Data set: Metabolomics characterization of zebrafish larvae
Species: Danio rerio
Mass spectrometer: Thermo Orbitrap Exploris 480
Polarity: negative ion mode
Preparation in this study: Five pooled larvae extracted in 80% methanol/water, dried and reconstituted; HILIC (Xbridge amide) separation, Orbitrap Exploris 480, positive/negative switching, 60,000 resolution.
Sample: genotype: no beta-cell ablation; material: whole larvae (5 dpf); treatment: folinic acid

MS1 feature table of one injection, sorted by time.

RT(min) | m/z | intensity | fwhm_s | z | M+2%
5.30 | 136.028 | 1.2e5 | 16 | - | -
5.30 | 362.072 | 7.1e4 | 10 | - | -
5.30 | 814.516 | 6.4e4 | 12 | - | -
5.30 | 352.043 | 5.7e4 | 16 | - | -
5.31 | 180.034 | 1.8e5 | 14 | - | -
5.31 | 330.061 | 1.4e5 | 14 | - | -
5.31 | 833.544 | 1.0e5 | 29 | - | -
5.31 | 204.023 | 6.9e4 | 20 | - | -
5.31 | 200.019 | 6.3e4 | 18 | - | -
5.31 | 222.044 | 5.8e4 | 20 | - | -
5.33 | 172.958 | 1.1e5 | 5 | - | -
5.33 | 294.106 | 7.7e4 | 12 | - | -
5.33 | 166.026 | 5.9e4 | 11 | - | -
5.34 | 314.209 | 9.8e4 | 20 | - | -
5.34 | 357.080 | 5.7e4 | 15 | - | -
5.35 | 332.058 | 5.9e4 | 11 | - | -
5.36 | 589.176 | 2.3e5 | 13 | - | -
5.36 | 294.067 | 6.8e4 | 12 | - | -
5.36 | 195.087 | 6.1e4 | 19 | - | -
5.38 | 103.015 | 9.0e4 | 5 | - | -
5.39 | 92.034 | 3.5e5 | 4 | - | -
5.39 | 145.027 | 6.2e4 | 9 | - | -
5.40 | 394.099 | 8.1e4 | 7 | - | -
5.40 | 137.986 | 8.0e4 | 77 | - | -
5.40 | 216.053 | 7.0e4 | 11 | - | -
5.41 | 254.087 | 4.6e5 | 22 | - | -
5.41 | 220.084 | 2.4e5 | 31 | - | -
5.41 | 252.063 | 9.2e4 | 15 | - | -
5.42 | 825.547 | 3.5e5 | 18 | - | -
5.42 | 116.929 | 3.5e5 | 15 | - | -
5.42 | 99.009 | 2.8e5 | 61 | - | -
5.42 | 73.030 | 2.2e5 | 12 | - | -
5.42 | 838.560 | 2.1e5 | 15 | - | -
5.42 | 261.128 | 1.6e5 | 15 | - | -
5.42 | 761.581 | 1.1e5 | 14 | - | -
5.42 | 590.179 | 8.5e4 | 3 | - | -
5.42 | 215.073 | 6.7e4 | 8 | - | -
5.42 | 297.059 | 5.8e4 | 15 | - | -
5.43 | 79.030 | 5.9e5 | 8 | - | -
5.43 | 471.149 | 4.2e5 | 20 | - | -
5.43 | 744.566 | 3.8e5 | 39 | - | -
5.43 | 89.007 | 1.9e5 | 17 | - | -
5.43 | 235.060 | 1.9e5 | 24 | - | -
5.43 | 748.568 | 1.5e5 | 16 | - | -
5.43 | 290.063 | 1.3e5 | 18 | - | -
5.43 | 192.053 | 1.2e5 | 24 | - | -
5.43 | 141.989 | 1.1e5 | 14 | - | -
5.43 | 286.127 | 8.0e4 | 12 | - | -
5.43 | 167.013 | 7.7e4 | 19 | - | -
5.43 | 410.095 | 7.5e4 | 24 | - | -
5.43 | 362.108 | 6.8e4 | 18 | - | -
5.44 | 299.075 | 1.2e5 | 26 | - | -
5.44 | 407.022 | 8.1e4 | 13 | - | -
5.44 | 279.039 | 7.8e4 | 25 | - | -
5.45 | 300.092 | 7.6e4 | 20 | - | -
5.47 | 529.155 | 1.2e5 | 16 | - | -
5.47 | 297.092 | 7.0e4 | 18 | - | -
5.48 | 305.070 | 1.1e5 | 14 | - | -
5.50 | 264.074 | 2.1e5 | 24 | - | -
5.50 | 253.083 | 1.2e5 | 20 | - | -
5.50 | 225.063 | 6.1e4 | 11 | - | -
5.52 | 274.053 | 1.3e5 | 27 | - | -
5.53 | 243.062 | 3.6e5 | 23 | - | -
5.53 | 326.111 | 2.4e5 | 16 | - | -
5.53 | 747.565 | 2.1e5 | 27 | - | -
5.53 | 745.569 | 1.8e5 | 37 | - | -
5.53 | 826.552 | 1.6e5 | 4 | 1 | -
5.53 | 495.147 | 1.5e5 | 20 | - | -
5.53 | 201.058 | 1.1e5 | 11 | - | -
5.53 | 422.114 | 9.9e4 | 21 | - | -
5.53 | 472.152 | 9.8e4 | 20 | - | -
5.53 | 236.050 | 8.9e4 | 11 | - | -
5.53 | 553.152 | 6.0e4 | 20 | - | -
5.54 | 272.056 | 3.8e5 | 26 | - | -
5.54 | 95.025 | 3.1e5 | 28 | - | -
5.54 | 344.118 | 8.2e4 | 19 | - | -
5.56 | 234.048 | 6.3e4 | 12 | - | -
5.57 | 88.004 | 4.8e5 | 16 | - | -
5.57 | 236.063 | 4.5e5 | 24 | - | -
5.57 | 236.066 | 4.0e5 | 23 | - | -
5.57 | 469.134 | 8.5e4 | 13 | - | -
5.58 | 102.010 | 2.1e5 | 66 | - | -
5.58 | 103.015 | 1.3e5 | 24 | - | -
5.58 | 263.041 | 6.9e4 | 19 | - | -
5.58 | 236.108 | 6.5e4 | 9 | - | -
5.58 | 235.109 | 6.0e4 | 14 | - | -
5.58 | 115.021 | 5.9e4 | 18 | - | -
5.59 | 94.005 | 1.1e5 | 17 | - | -
5.61 | 824.544 | 4.8e5 | 34 | - | -
5.61 | 90.028 | 3.7e5 | 12 | - | -
5.61 | 348.092 | 1.4e5 | 17 | - | -
5.61 | 839.563 | 1.4e5 | 16 | 1 | -
5.61 | 457.134 | 1.2e5 | 17 | - | -
5.61 | 89.027 | 9.0e4 | 22 | - | -
5.61 | 186.046 | 8.3e4 | 6 | - | -
5.61 | 738.502 | 7.7e4 | 14 | - | -
5.61 | 191.045 | 6.6e4 | 23 | - | -
5.61 | 112.015 | 6.4e4 | 11 | - | -
5.62 | 822.548 | 5.3e5 | 43 | - | -
5.62 | 281.051 | 1.6e5 | 22 | - | -
